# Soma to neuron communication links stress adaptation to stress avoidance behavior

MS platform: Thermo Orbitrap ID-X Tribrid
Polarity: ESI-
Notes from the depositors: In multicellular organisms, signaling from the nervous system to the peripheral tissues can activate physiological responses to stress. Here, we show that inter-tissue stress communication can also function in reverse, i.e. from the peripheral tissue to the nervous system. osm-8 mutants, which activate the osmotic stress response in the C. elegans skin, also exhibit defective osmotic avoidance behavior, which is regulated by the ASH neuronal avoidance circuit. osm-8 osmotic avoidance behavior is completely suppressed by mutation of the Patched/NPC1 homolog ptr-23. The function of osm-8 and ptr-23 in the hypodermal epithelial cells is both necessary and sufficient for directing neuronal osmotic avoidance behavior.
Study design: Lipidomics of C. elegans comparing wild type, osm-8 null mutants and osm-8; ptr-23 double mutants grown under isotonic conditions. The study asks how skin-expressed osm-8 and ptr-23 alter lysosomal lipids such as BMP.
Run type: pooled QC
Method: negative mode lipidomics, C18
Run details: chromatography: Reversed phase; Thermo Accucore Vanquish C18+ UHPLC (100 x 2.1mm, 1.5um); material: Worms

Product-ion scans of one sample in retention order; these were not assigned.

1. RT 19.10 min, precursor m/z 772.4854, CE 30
152.9955  21, 301.2203  6, 303.2332  100, 303.2755  6, 304.2374  23, 305.2488  64, 306.2545  8, 439.2277  9, 711.6670  20, 712.6724  13

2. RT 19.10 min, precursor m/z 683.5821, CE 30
75.8311  53, 78.6658  52, 131.6309  59, 442.5793  59, 623.6012  100, 666.2233  63

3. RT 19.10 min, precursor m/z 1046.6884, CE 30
177.1627  4, 221.8540  3, 281.2506  5, 283.2641  100, 283.3010  7, 284.2664  5, 303.2312  4, 438.3646  4

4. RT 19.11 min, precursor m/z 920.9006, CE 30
101.3374  10, 283.2631  100, 505.6912  10, 584.2932  10

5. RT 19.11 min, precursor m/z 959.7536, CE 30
187.9258  90, 242.9023  91, 357.6509  99, 751.2661  100

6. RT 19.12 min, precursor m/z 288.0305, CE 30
59.0138  100, 185.9636  5, 203.9727  11, 227.9729  14, 228.9800  3

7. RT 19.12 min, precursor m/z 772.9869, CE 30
104.8760  6, 152.9958  22, 301.2173  6, 303.2332  100, 304.2379  19, 305.2487  62, 306.2537  15, 325.3104  5, 439.2270  13, 712.6783  10

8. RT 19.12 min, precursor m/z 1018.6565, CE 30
255.2332  100, 256.2379  8, 269.2505  10, 301.2183  14, 302.2216  11, 525.3858  7

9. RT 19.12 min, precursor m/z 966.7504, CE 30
185.7866  7, 218.8721  6, 253.2179  29, 265.2176  12, 267.2324  28, 279.2332  15, 280.0599  7, 281.2486  100, 961.9555  7

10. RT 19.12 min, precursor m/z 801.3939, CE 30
121.0294  100, 122.0331  7, 365.3771  3, 399.8787  3, 411.3850  3, 436.4173  4, 631.6235  3, 678.6397  69, 678.7803  4, 679.6436  38

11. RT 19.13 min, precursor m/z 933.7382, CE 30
100.0713  24, 160.1652  29, 267.1167  30, 283.2655  100, 678.6425  80, 736.5558  24, 808.8558  31

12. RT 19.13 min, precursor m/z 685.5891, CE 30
79.6920  95, 80.6468  90, 174.2105  99, 245.5654  86, 369.9106  96, 647.8608  100
